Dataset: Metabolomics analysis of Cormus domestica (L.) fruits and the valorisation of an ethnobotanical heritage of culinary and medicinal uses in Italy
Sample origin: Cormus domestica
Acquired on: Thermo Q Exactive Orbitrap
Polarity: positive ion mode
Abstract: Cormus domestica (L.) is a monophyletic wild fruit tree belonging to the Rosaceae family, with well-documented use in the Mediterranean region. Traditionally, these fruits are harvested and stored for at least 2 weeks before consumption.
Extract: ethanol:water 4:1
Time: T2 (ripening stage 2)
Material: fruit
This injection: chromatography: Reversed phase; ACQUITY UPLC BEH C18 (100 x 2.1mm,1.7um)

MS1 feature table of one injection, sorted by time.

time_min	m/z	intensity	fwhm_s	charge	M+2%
1.07	265.0957	7.5e6	9	-	-
1.07	338.1807	5.9e6	12	-	-
1.07	138.0436	1.4e6	3	-	-
1.07	193.0382	1.9e6	9	-	-
1.07	183.0778	1.4e6	4	-	-
1.08	175.0276	9.4e6	9	1	-
1.08	331.0787	3.0e6	15	1	-
1.08	190.9999	5.0e6	10	-	-
1.08	234.1333	4.0e6	11	-	-
1.08	159.0500	1.3e6	10	-	-
1.08	193.0004	1.2e6	10	-	-
1.09	207.0441	1.3e6	10	-	-
1.09	199.0443	1.2e6	8	-	-
1.10	567.2257	2.1e6	7	1	-
1.10	310.1494	1.3e6	12	-	-
1.11	607.2205	5.8e6	6	1	8
1.11	293.1229	4.9e6	9	-	-
1.14	139.0388	1.4e6	5	-	-
1.14	152.0704	2.8e6	4	-	-
1.14	294.1545	1.9e6	12	-	-
1.15	124.0756	1.1e6	9	-	-
1.16	224.1126	6.3e6	12	1	-
1.17	152.0704	3.3e6	3	-	-
1.17	143.0701	1.7e6	29	-	-
1.18	164.0916	1.3e6	10	-	-
1.19	399.1258	1.3e6	4	-	-
1.20	333.0789	1.8e6	18	1	-
1.23	130.0497	2.9e6	12	-	-
1.23	253.1279	2.4e6	17	1	-
1.23	298.1859	2.0e6	10	1	-
1.24	188.1279	2.5e6	18	1	-
1.25	320.1336	1.2e6	13	-	-
1.26	141.0544	3.8e6	44	1	-
1.27	212.0527	1.6e6	11	-	-
1.27	291.0839	1.3e6	12	-	-
1.27	313.0891	1.2e6	9	-	-
1.28	202.1072	2.0e6	14	-	-
1.30	270.1545	2.0e6	11	1	-
1.33	296.1339	1.2e6	16	-	-
1.36	148.0966	1.6e6	13	-	-
1.37	85.0647	5.5e6	11	1	-
1.38	153.0520	8.8e6	11	-	-
1.38	173.0780	2.1e6	16	-	-
1.39	269.1059	1.1e6	16	-	-
1.40	251.0759	2.5e6	15	1	-
1.40	158.9630	2.1e6	100	-	-
1.40	303.0685	1.5e6	8	1	-
1.40	288.9893	1.4e6	33	-	-
1.40	160.9597	1.2e6	96	-	-
1.41	268.1026	1.1e7	16	-	-
1.41	233.0654	9.7e6	16	1	-
1.41	289.0319	2.1e6	15	1	-
1.41	263.0760	1.8e6	8	-	-
1.41	190.1435	1.5e6	12	-	-
1.42	169.0496	1.1e6	7	-	-
1.45	325.0891	3.8e6	7	1	-
1.49	257.0992	1.2e6	14	-	-
1.51	265.0229	1.9e6	101	-	-
1.51	287.1099	1.7e6	12	1	-
1.52	139.0388	3.1e6	19	1	-
1.52	323.0735	1.5e6	6	-	-
1.52	303.1049	1.3e6	7	-	-
1.52	119.0701	1.2e6	13	-	-
1.54	113.0595	2.8e6	4	-	-
1.56	231.0836	2.7e6	16	-	-
1.58	185.0782	7.8e6	12	1	-
1.59	120.9807	1.9e6	35	-	-
1.61	87.0803	4.0e6	11	-	-
1.63	214.0894	2.1e6	211	-	-
1.64	317.1205	4.0e6	20	-	-
1.65	201.1094	3.2e6	7	1	-
1.73	144.9973	1.4e6	94	-	-
1.75	245.0993	2.8e6	16	-	-
1.75	171.0987	1.2e6	13	-	-
1.77	245.1357	2.5e6	24	-	-
1.77	244.2018	1.9e6	7	-	-
1.77	399.1259	1.6e6	7	1	-
1.85	139.0752	1.2e6	37	-	-
1.85	187.0079	1.2e6	103	-	-
1.85	125.0596	2.5e6	12	-	-
1.86	183.0626	7.5e6	11	1	-
1.90	136.1119	3.2e6	14	1	-
1.90	120.9807	1.7e6	7	-	-
1.90	111.0231	1.5e6	102	-	-
1.93	199.0573	1.8e6	14	-	-
1.93	289.1256	2.2e6	28	1	-
1.93	121.0840	1.2e6	10	-	-
1.94	172.9922	1.7e6	95	-	-
1.95	141.9585	3.8e6	100	-	-
1.95	159.0130	3.6e6	103	-	-
1.95	149.9527	2.3e6	99	-	-
1.95	113.9636	1.4e6	98	-	-
1.96	329.1204	2.7e6	13	-	-
1.99	120.9807	1.7e6	6	-	-
1.99	225.0729	1.3e6	11	-	-
1.99	138.0912	7.3e6	9	1	-
2.04	120.9807	1.6e6	3	-	-
2.09	120.9807	1.7e6	3	-	-
2.11	185.0782	5.0e6	10	1	-
2.11	149.9608	2.8e6	101	-	-
2.15	120.9807	1.8e6	4	-	-
2.15	127.0752	1.4e6	10	-	-
2.15	184.9853	1.2e6	99	-	-
2.17	102.9701	3.6e6	89	-	-
2.18	159.9690	1.5e6	99	-	-
2.19	120.9807	1.6e6	3	-	-
2.19	155.0338	1.3e6	15	-	-
2.22	120.9807	1.6e6	2	-	-
2.25	120.9807	1.8e6	4	-	-
2.26	280.9954	1.6e6	98	-	-
2.28	149.0024	2.0e6	274	-	-
2.29	127.0752	1.5e6	7	-	-
2.30	289.0917	2.2e6	10	-	-
2.31	311.0736	7.1e6	10	1	-
2.33	120.9807	1.7e6	10	-	-
2.34	150.9687	2.6e6	100	-	-
2.36	119.0188	1.8e6	106	-	-
2.36	185.0781	1.4e6	11	-	-
2.36	161.9694	1.3e6	100	-	-
2.39	172.9768	2.3e6	85	-	-
2.39	155.0677	1.6e6	9	-	-
2.40	275.1099	1.4e6	16	1	-
2.45	137.0596	6.1e6	7	1	-
2.46	339.1049	7.6e6	6	1	-
2.46	334.1494	1.4e6	6	1	-
2.49	323.0736	2.4e6	13	1	-
2.50	143.9588	1.1e6	100	-	-
2.52	116.9858	4.7e6	82	-	-
2.52	183.0986	1.6e6	10	-	-
2.55	355.0998	8.2e6	7	1	3
2.55	171.0651	2.5e6	9	-	-
2.56	146.0599	2.8e6	6	-	-
2.59	104.9632	2.0e6	101	-	-
2.59	120.9807	1.5e6	19	-	-
2.60	178.1225	1.7e6	24	-	-
2.62	129.0521	4.3e6	95	-	-
2.63	222.1486	1.8e6	6	1	-
2.63	157.0834	1.4e6	9	-	-
2.64	116.9858	5.6e6	6	-	-
2.64	242.0997	7.5e6	9	1	-
2.65	169.0494	5.9e6	7	1	-
2.65	348.1287	3.5e6	5	1	-
2.65	140.0680	2.3e6	77	-	-
2.66	353.0841	7.9e6	5	1	-
2.66	102.9702	3.0e6	14	-	-
2.66	116.9858	5.5e6	2	-	-
2.66	181.9870	1.4e6	103	-	-
2.68	116.9858	5.7e6	2	-	-
2.71	139.0752	1.7e6	5	-	-
2.71	359.1310	2.2e6	4	1	-
2.71	354.1757	1.1e6	3	-	-
2.72	222.1123	1.1e6	8	-	-
2.73	116.9858	5.5e6	3	-	-
2.74	172.9780	1.3e6	6	-	-
2.74	329.1205	1.3e6	11	-	-
2.76	323.1100	3.7e6	4	1	-
2.77	116.9858	5.7e6	12	-	-
2.77	273.0943	3.1e6	6	1	-
2.77	185.0782	3.9e6	7	1	-
2.77	211.0938	1.9e6	7	-	-
2.78	152.1069	1.0e7	7	1	-
2.78	231.0837	1.7e6	4	-	-
2.78	303.1049	1.8e6	4	1	-
2.80	152.0472	1.5e6	13	-	-
2.80	439.0547	1.3e6	11	-	-
2.81	163.0304	2.2e6	6	-	-
2.81	243.1201	2.2e6	9	1	-
2.81	454.0188	1.7e6	11	-	-
2.81	111.0803	1.3e6	10	-	-
2.82	217.1043	3.2e6	10	1	-
2.82	195.1226	1.9e6	10	1	-
2.82	266.1961	1.1e6	7	-	-
2.82	375.0684	7.5e6	5	1	-
2.82	372.1287	4.9e6	9	1	-
2.82	355.1257	1.7e6	3	1	-
2.82	379.0893	1.6e6	10	-	-
2.82	157.0495	1.2e6	14	-	-
2.83	370.1129	5.9e6	9	1	-
2.83	398.1444	4.0e6	4	1	-
2.83	193.0705	3.1e6	10	-	-
2.84	194.1174	2.9e6	17	-	-
2.84	179.0336	2.7e6	9	-	-
2.84	226.5465	1.2e6	8	-	-
2.85	136.1119	2.0e6	10	-	-
2.85	345.1303	1.1e6	4	-	-
2.86	346.1856	1.1e6	4	-	-
2.86	318.1547	3.3e6	5	1	-
2.88	463.0210	1.1e6	11	-	-
2.89	183.0988	4.8e6	7	1	-
2.89	206.1749	1.5e6	7	-	-
2.89	125.0960	1.3e6	8	-	-
2.89	143.1065	3.2e6	7	-	-
2.89	161.1170	2.5e6	7	1	-
2.89	107.0854	1.3e6	7	-	-
2.90	551.6248	1.1e6	10	-	-
2.91	378.0873	9.7e6	11	-	-
2.91	206.0445	1.9e6	9	-	-
2.91	384.1143	1.3e6	5	-	-
2.91	393.0578	4.5e6	10	1	-
2.91	216.1229	2.7e6	6	1	-
